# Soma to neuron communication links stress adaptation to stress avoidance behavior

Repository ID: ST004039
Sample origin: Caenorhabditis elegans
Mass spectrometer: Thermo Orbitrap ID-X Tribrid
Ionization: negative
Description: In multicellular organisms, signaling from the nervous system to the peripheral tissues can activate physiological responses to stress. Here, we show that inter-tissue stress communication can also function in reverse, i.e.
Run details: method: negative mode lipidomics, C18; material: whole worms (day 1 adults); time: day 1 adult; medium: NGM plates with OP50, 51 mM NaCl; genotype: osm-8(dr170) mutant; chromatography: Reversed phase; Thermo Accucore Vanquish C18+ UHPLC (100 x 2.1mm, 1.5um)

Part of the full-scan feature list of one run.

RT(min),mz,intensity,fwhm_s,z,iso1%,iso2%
6.59,474.242,3.9e4,20,-,-,-
6.59,513.270,3.7e4,87,-,-,-
6.61,325.311,1.6e5,15,1,22,-
6.61,309.280,1.4e5,9,-,-,-
6.61,411.311,6.2e4,26,-,-,-
6.61,455.265,5.9e4,91,-,-,-
6.61,457.317,5.7e4,23,-,-,-
6.61,409.332,4.5e4,23,-,-,-
6.61,589.323,4.5e4,18,-,-,-
6.61,362.190,4.4e4,26,-,-,-
6.61,485.312,4.2e4,14,-,-,-
6.61,270.216,3.9e4,21,-,-,-
6.61,383.317,3.8e4,24,-,-,-
6.61,302.169,3.8e4,40,-,-,-
6.61,402.221,3.8e4,9,-,-,-
6.61,369.228,3.7e4,29,-,-,-
6.64,311.296,1.0e5,17,-,-,-
6.64,860.500,6.6e4,11,-,-,-
6.64,884.487,5.8e4,6,-,-,-
6.64,459.296,5.5e4,43,-,-,-
6.64,257.240,4.9e4,183,-,-,-
6.64,325.275,4.9e4,37,-,-,-
6.64,563.271,4.7e4,29,-,-,-
6.64,331.213,4.6e4,14,-,-,-
6.64,619.333,4.5e4,47,-,-,-
6.64,253.181,4.4e4,21,-,-,-
6.64,605.318,4.3e4,38,-,-,-
6.64,557.296,3.7e4,12,-,-,-
6.64,489.307,3.7e4,9,-,-,-
6.66,270.252,4.6e4,183,-,-,-
6.66,575.344,4.6e4,21,-,-,-
6.66,483.332,4.1e4,24,-,-,-
6.69,774.529,1.1e5,11,-,-,-
6.69,257.212,4.6e4,120,-,-,-
6.71,753.471,1.8e5,8,1,39,-
6.71,856.570,5.9e4,26,-,-,-
6.71,527.312,4.3e4,29,-,-,-
6.74,441.358,4.4e4,8,-,-,-
6.77,844.570,7.9e4,9,-,-,-
6.77,299.006,5.3e4,79,-,-,-
6.77,773.516,5.2e4,18,-,-,-
6.77,317.977,4.2e4,81,-,-,-
6.79,845.506,2.5e5,9,1,56,-
6.79,880.570,8.5e4,9,1,53,-
6.79,646.347,7.6e4,9,-,-,-
6.84,593.282,4.5e4,23,-,-,-
6.84,494.224,4.0e4,17,-,-,-
6.87,888.596,1.3e5,11,1,55,-
6.87,794.497,6.2e4,11,-,-,-
6.87,387.026,4.8e4,14,-,-,-
6.89,872.544,2.2e5,8,1,53,-
6.89,445.353,7.3e4,6,-,-,-
6.89,313.079,6.3e4,14,-,-,-
6.89,258.143,4.9e4,91,-,-,-
6.89,598.305,3.9e4,6,-,-,-
6.89,742.502,3.7e4,8,-,-,-
6.92,810.528,1.4e5,17,-,-,-
6.94,563.235,2.2e5,8,1,44,-
6.97,776.544,9.3e4,8,-,-,-
6.97,760.549,9.3e4,8,-,-,-
6.99,441.358,2.4e5,9,1,27,-
7.02,817.502,2.1e5,9,1,54,19
7.02,603.302,4.0e4,88,-,-,-
7.02,409.332,3.7e4,14,-,-,-
7.05,863.519,8.5e4,11,1,52,-
7.05,645.295,6.5e4,14,-,-,-
7.05,1024.549,6.3e4,14,1,68,-
7.05,846.528,4.6e4,11,-,-,-
7.05,836.500,4.3e4,6,-,-,-
7.05,880.570,4.2e4,6,-,-,-
7.07,760.513,1.2e5,11,1,43,-
7.07,339.327,1.1e5,53,-,-,-
7.07,796.513,8.4e4,9,-,-,-
7.07,573.328,4.4e4,95,-,-,-
7.07,367.176,4.4e4,128,-,-,-
7.07,469.244,4.0e4,35,-,-,-
7.10,621.313,3.9e4,26,-,-,-
7.15,756.518,1.1e5,12,1,54,-
7.15,778.502,8.4e4,12,1,38,-
7.15,409.208,3.9e4,21,-,-,-
7.17,305.023,6.0e4,56,-,-,-
7.17,448.227,4.4e4,32,-,-,-
7.20,503.213,8.9e4,15,-,-,-
7.20,767.486,8.7e4,17,1,57,-
7.22,384.356,5.9e4,9,-,-,-
7.25,423.384,1.0e5,11,-,-,-
7.25,507.366,9.3e4,6,-,-,-
7.25,523.276,3.7e4,70,-,-,-
7.27,397.332,1.3e5,11,-,-,-
7.27,517.229,6.2e4,27,-,-,-
7.27,321.192,4.8e4,137,-,-,-
7.27,617.317,4.3e4,34,-,-,-
7.30,383.353,1.7e5,14,-,-,-
7.30,889.535,7.7e4,11,1,60,-
7.30,858.586,7.3e4,9,1,56,-
7.30,537.255,5.9e4,52,-,-,-
7.30,254.221,4.9e4,84,-,-,-
7.30,325.275,4.8e4,70,-,-,-
7.30,535.239,4.6e4,47,-,-,-
7.32,1050.565,7.1e4,12,1,73,-
7.32,760.549,6.3e4,9,-,-,-
7.32,561.255,4.8e4,52,-,-,-
7.32,862.515,4.5e4,8,-,-,-
7.35,549.255,4.7e4,75,-,-,-
7.38,432.195,3.7e4,20,-,-,-
7.40,485.275,5.9e4,69,-,-,-
7.40,457.426,4.6e4,6,-,-,-
7.40,253.181,4.0e4,37,-,-,-
7.43,963.520,1.7e5,6,1,67,-
7.43,786.528,1.5e5,11,1,65,-
7.43,757.521,4.2e4,6,-,-,-
7.45,758.534,1.6e5,8,1,52,-
7.45,892.531,6.9e4,6,-,-,-
7.48,481.229,6.4e4,204,-,-,-
7.48,760.513,6.1e4,8,-,-,-
7.48,510.219,3.8e4,9,-,-,-
7.53,323.295,2.3e5,8,-,-,-
7.55,798.528,2.1e5,24,1,50,-
7.55,720.460,1.1e5,8,-,-,-
7.55,743.487,6.8e4,8,-,-,-
7.55,469.229,4.0e4,17,-,-,-
7.55,327.108,3.8e4,17,-,-,-
7.58,806.497,6.4e4,6,-,-,-
7.58,846.585,5.2e4,8,-,-,-
7.60,281.103,4.3e4,101,-,-,-
7.63,874.559,1.8e5,11,1,50,-
7.63,918.547,1.3e5,17,1,73,-
7.63,822.529,4.5e4,14,-,-,-
7.63,288.117,4.4e4,26,-,-,-
7.63,446.248,4.3e4,17,-,-,-
7.63,839.518,3.9e4,17,-,-,-
7.63,393.176,3.8e4,26,-,-,-
7.65,515.322,4.8e4,58,-,-,-
7.65,631.333,4.5e4,27,-,-,-
7.65,439.306,4.3e4,20,-,-,-
7.65,453.358,4.3e4,17,-,-,-
7.65,545.333,4.1e4,44,-,-,-
7.65,353.342,3.7e4,12,-,-,-
7.68,889.536,7.7e4,11,-,-,-
7.68,910.580,6.9e4,8,-,-,-
7.68,1050.566,6.3e4,11,1,75,-
7.68,499.255,5.3e4,59,-,-,-
7.68,459.296,4.9e4,30,-,-,-
7.68,872.544,4.8e4,6,-,-,-
7.68,415.306,4.3e4,84,-,-,-
7.68,461.312,4.3e4,11,-,-,-
7.68,411.239,3.9e4,27,-,-,-
7.68,579.302,3.8e4,17,-,-,-
7.68,485.312,3.7e4,15,-,-,-
7.71,587.307,4.7e4,37,-,-,-
7.71,478.237,4.7e4,46,-,-,-
7.71,289.993,3.9e4,21,-,-,-
7.71,314.133,3.8e4,15,-,-,-
7.73,764.486,1.3e5,9,1,57,-
7.73,755.486,1.3e5,8,1,46,-
7.73,577.323,3.9e4,21,-,-,-
7.73,455.301,3.7e4,20,-,-,-
7.76,767.486,1.8e5,8,1,38,-
7.76,758.534,1.5e5,9,1,51,-
7.76,469.229,3.7e4,14,-,-,-
7.81,711.447,2.5e5,8,1,44,-
7.81,561.255,3.7e4,24,-,-,-
7.83,875.504,1.2e5,9,1,59,-
7.83,778.502,4.1e4,9,-,-,-
7.88,455.374,8.6e4,17,-,-,-
7.91,476.258,5.6e4,98,-,-,-
7.93,708.460,1.9e5,8,-,-,-
7.93,869.517,1.4e5,8,1,51,-
7.93,850.559,1.3e5,9,1,51,-
7.93,769.502,1.1e5,14,-,-,-
7.93,1026.565,7.5e4,15,1,52,-
7.93,787.532,5.4e4,6,-,-,-
7.93,457.317,4.4e4,47,-,-,-
7.93,297.097,3.9e4,34,-,-,-
7.93,477.307,3.7e4,44,-,-,-
7.96,737.463,1.5e5,9,1,41,-
7.96,731.486,5.4e4,8,-,-,-
7.96,435.187,4.9e4,178,-,-,-
7.96,295.155,4.4e4,9,-,-,-
7.96,693.471,4.2e4,15,-,-,-
7.96,557.296,3.7e4,21,-,-,-
7.98,781.502,1.0e5,6,-,-,-
7.98,575.271,6.3e4,154,-,-,-
7.98,561.328,4.9e4,40,-,-,-
7.98,589.323,4.6e4,85,-,-,-
7.98,469.317,4.0e4,18,-,-,-
7.98,469.244,3.7e4,41,-,-,-
7.98,273.979,3.7e4,17,-,-,-
8.01,437.239,5.9e4,233,-,-,-
8.01,565.287,5.1e4,136,-,-,-
8.01,549.328,4.4e4,12,-,-,-
8.01,469.281,4.2e4,9,-,-,-
8.01,603.338,4.1e4,29,-,-,-
8.01,874.559,4.0e4,8,-,-,-
8.01,339.217,3.9e4,56,-,-,-
8.04,865.535,1.0e5,15,1,55,-
8.04,507.245,8.1e4,20,-,-,-
8.04,529.265,6.6e4,155,-,-,-
8.04,848.544,6.6e4,17,-,-,-
8.04,395.316,5.8e4,20,-,-,-
8.04,696.461,5.5e4,17,-,-,-
8.04,467.374,4.7e4,113,-,-,-
8.04,617.317,4.6e4,18,-,-,-
8.04,479.250,4.5e4,114,-,-,-
8.04,559.349,4.5e4,35,-,-,-
8.04,455.301,4.5e4,38,-,-,-
8.04,448.227,4.4e4,72,-,-,-
8.04,402.221,3.9e4,29,-,-,-
8.04,617.354,3.7e4,14,-,-,-
8.04,589.359,3.7e4,14,-,-,-
8.04,409.296,3.7e4,26,-,-,-
8.06,507.478,8.8e4,24,-,-,-
8.06,253.181,5.6e4,67,-,-,-
8.06,376.206,4.8e4,84,-,-,-
8.06,289.993,4.7e4,12,-,-,-
8.06,573.364,4.5e4,11,-,-,-
8.06,405.249,4.4e4,85,-,-,-
8.06,325.311,4.3e4,14,-,-,-
8.06,478.238,4.0e4,32,-,-,-
8.06,357.264,3.9e4,41,-,-,-
8.06,381.301,3.8e4,15,-,-,-
8.09,337.236,6.4e4,329,-,-,-
8.09,340.294,5.2e4,113,-,-,-
8.09,860.601,5.1e4,14,-,-,-
8.09,883.533,5.0e4,14,-,-,-
8.09,577.323,4.9e4,37,-,-,-
8.09,436.227,4.6e4,47,-,-,-
8.09,331.213,4.6e4,81,-,-,-
8.09,605.318,4.4e4,91,-,-,-
8.09,353.342,4.4e4,14,-,-,-
8.09,471.333,4.2e4,20,-,-,-
8.09,392.200,4.2e4,64,-,-,-
8.09,513.270,4.1e4,21,-,-,-
8.11,906.547,2.4e5,9,1,49,-
8.11,439.379,1.3e5,8,1,27,-
8.11,477.197,4.2e4,47,-,-,-
8.11,543.317,4.1e4,26,-,-,-
8.11,309.134,3.9e4,11,-,-,-
8.11,437.203,3.7e4,37,-,-,-
8.14,301.217,4.9e4,266,-,-,-
8.14,827.518,4.9e4,9,-,-,-
8.14,819.517,4.6e4,8,-,-,-
8.16,734.476,1.4e5,8,1,49,-
8.16,784.492,1.2e5,8,-,-,-
8.16,393.298,1.2e5,8,-,-,-
8.16,855.480,7.3e4,8,-,-,-
8.16,763.560,6.5e4,6,-,-,-
8.19,894.547,5.0e4,8,-,-,-
8.21,397.368,5.1e4,15,-,-,-
8.24,731.486,2.0e5,8,1,37,-
8.26,777.470,1.3e5,8,1,54,-
8.26,305.023,5.7e4,20,-,-,-
8.26,317.977,4.3e4,18,-,-,-
8.26,808.512,4.2e4,6,-,-,-
8.29,821.589,2.6e5,8,1,56,-
8.29,766.502,7.4e4,11,-,-,-
8.31,769.502,2.6e5,8,1,51,-
8.31,439.415,7.5e4,8,-,-,-
8.34,778.502,2.1e5,9,1,43,-
8.34,920.562,1.0e5,37,-,-,-
8.34,759.598,6.5e4,6,-,-,-
8.34,299.006,4.8e4,38,-,-,-
8.34,610.350,3.9e4,6,-,-,-
8.39,781.502,2.5e5,9,1,52,-
8.42,561.328,4.0e4,17,-,-,-
8.44,577.233,1.1e5,8,1,60,-
8.44,864.530,4.6e4,11,-,-,-
8.44,876.575,4.5e4,6,-,-,-
8.47,684.460,9.9e4,8,-,-,-
8.47,637.254,8.6e4,9,-,-,-
8.47,1052.581,7.4e4,12,1,64,-
8.47,559.349,4.4e4,20,-,-,-
8.47,485.312,4.0e4,20,-,-,-
8.47,476.258,3.9e4,18,-,-,-
8.47,513.307,3.8e4,27,-,-,-
8.49,733.481,1.4e5,11,-,-,-
8.49,891.550,9.2e4,12,1,53,-
8.49,297.047,6.1e4,11,-,-,-
8.49,874.559,6.0e4,11,-,-,-
8.49,425.290,5.4e4,40,-,-,-
8.49,302.169,4.9e4,52,-,-,-
8.49,455.265,4.6e4,61,-,-,-
8.49,267.160,4.5e4,62,-,-,-
8.49,545.333,3.9e4,21,-,-,-
8.49,411.238,3.7e4,17,-,-,-
8.49,314.133,3.7e4,14,-,-,-
8.52,762.528,2.1e5,9,1,44,-
8.52,313.078,2.0e5,11,-,-,-
8.52,367.358,8.1e4,53,-,-,-
8.52,792.518,5.3e4,12,-,-,-
8.52,474.242,4.7e4,8,-,-,-
8.52,603.338,4.7e4,12,-,-,-
8.52,397.296,4.5e4,66,-,-,-
8.52,446.247,4.1e4,17,-,-,-
8.52,547.239,4.1e4,29,-,-,-
8.54,795.517,2.0e5,9,-,-,-
8.54,758.533,1.7e5,9,1,30,-
8.54,840.566,1.7e5,37,1,26,-
8.54,483.369,4.7e4,33,-,-,-
8.54,505.302,4.1e4,20,-,-,-
8.54,331.213,4.0e4,15,-,-,-
8.57,883.532,1.9e5,9,1,52,-
8.57,770.497,7.6e4,8,-,-,-
8.57,337.311,4.9e4,9,-,-,-
8.57,348.174,3.8e4,34,-,-,-
8.59,648.445,1.6e5,9,-,-,-
8.59,289.993,3.7e4,17,-,-,-
8.62,977.536,7.8e4,6,-,-,-
8.62,284.122,4.2e4,15,-,-,-
8.62,257.212,4.2e4,30,-,-,-
8.64,672.461,1.5e5,11,1,40,-
8.64,796.515,1.4e5,14,1,42,-
8.64,716.487,8.4e4,12,1,36,-
8.64,754.502,5.0e4,6,-,-,-
8.67,719.486,1.2e5,14,1,42,-
8.67,839.440,1.1e5,14,1,69,-
8.67,778.502,8.6e4,8,-,-,-
8.70,812.544,2.3e5,9,1,49,-
8.70,781.501,6.6e4,8,-,-,-
8.70,254.221,3.8e4,11,-,-,-
8.72,710.476,2.0e5,9,1,49,-
8.72,305.023,4.5e4,9,-,-,-
8.75,921.566,9.7e4,6,-,-,-
8.75,870.547,5.0e4,6,-,-,-
8.75,841.534,4.5e4,12,-,-,-
8.75,415.306,4.0e4,79,-,-,-
8.75,523.276,3.9e4,30,-,-,-
8.80,859.533,1.9e5,8,1,53,-
8.80,946.578,1.1e5,11,1,56,-
8.80,390.312,5.3e4,117,-,-,-
8.80,405.249,4.7e4,43,-,-,-
8.80,416.237,4.5e4,155,-,-,-
8.82,577.233,1.6e5,12,1,45,-
8.82,637.254,1.6e5,11,-,-,-
8.82,742.502,8.6e4,8,-,-,-
8.82,299.223,7.8e4,26,-,-,-
8.82,645.296,6.1e4,12,-,-,-
8.82,561.328,5.0e4,23,-,-,-
8.82,397.296,4.4e4,20,-,-,-
8.82,483.332,3.7e4,12,-,-,-
8.85,311.223,1.3e5,615,-,-,-
8.85,836.544,8.7e4,11,1,51,-
8.85,295.119,6.5e4,336,-,-,-
8.85,513.270,5.0e4,12,-,-,-
8.85,353.306,4.7e4,40,-,-,-
8.85,605.318,4.7e4,30,-,-,-
8.85,459.187,4.3e4,168,-,-,-
8.85,826.516,4.2e4,8,-,-,-
8.85,478.237,3.9e4,38,-,-,-
8.85,499.364,3.9e4,15,-,-,-
8.85,404.237,3.8e4,14,-,-,-
8.85,449.275,3.7e4,12,-,-,-
8.85,416.201,3.7e4,21,-,-,-
8.87,745.502,2.6e5,9,-,-,-
8.87,469.390,7.0e4,11,-,-,-
8.87,559.349,6.2e4,17,-,-,-
8.87,404.200,5.5e4,162,-,-,-
8.87,591.339,5.5e4,15,-,-,-
8.87,429.285,5.4e4,30,-,-,-
8.87,448.227,5.3e4,114,-,-,-
8.87,577.323,4.5e4,24,-,-,-
8.87,332.179,4.5e4,15,-,-,-
8.87,397.259,4.4e4,140,-,-,-
8.87,433.171,4.4e4,53,-,-,-
8.87,357.264,4.4e4,119,-,-,-
8.87,551.307,4.3e4,47,-,-,-
8.87,433.281,3.9e4,11,-,-,-
8.87,571.312,3.9e4,18,-,-,-
8.90,822.528,1.0e5,12,-,-,-
8.90,853.535,9.8e4,12,-,-,-
8.90,479.374,8.9e4,26,1,45,-
8.90,391.233,7.4e4,82,-,-,-
8.90,471.296,5.3e4,126,-,-,-
8.90,455.301,5.3e4,12,-,-,-
8.90,579.302,4.5e4,15,-,-,-
8.90,561.255,4.4e4,33,-,-,-
8.90,309.280,4.1e4,68,-,-,-
8.90,499.291,4.0e4,59,-,-,-
8.90,331.213,3.7e4,30,-,-,-
8.90,260.158,3.7e4,30,-,-,-
8.92,760.549,1.9e5,8,1,48,-
8.92,1014.565,6.6e4,15,-,-,-
8.92,547.239,5.0e4,21,-,-,-
8.92,477.197,4.3e4,37,-,-,-
8.92,455.374,3.8e4,18,-,-,-
8.95,876.575,1.3e5,15,1,60,-
8.95,305.124,5.6e4,169,-,-,-
8.95,761.494,4.2e4,11,-,-,-
8.97,789.548,2.6e5,11,1,27,-
8.97,722.476,1.1e5,8,-,-,-
8.97,750.528,7.6e4,8,-,-,-
8.97,744.555,4.8e4,14,-,-,-
8.97,792.518,4.7e4,8,-,-,-
9.00,254.221,4.2e4,14,-,-,-
9.03,795.518,2.4e5,8,-,-,-
9.03,804.518,6.9e4,8,-,-,-
9.05,784.513,1.1e5,11,1,54,-
9.05,305.023,4.7e4,20,-,-,-
9.05,947.581,4.2e4,8,-,-,-
9.05,299.006,3.9e4,15,-,-,-
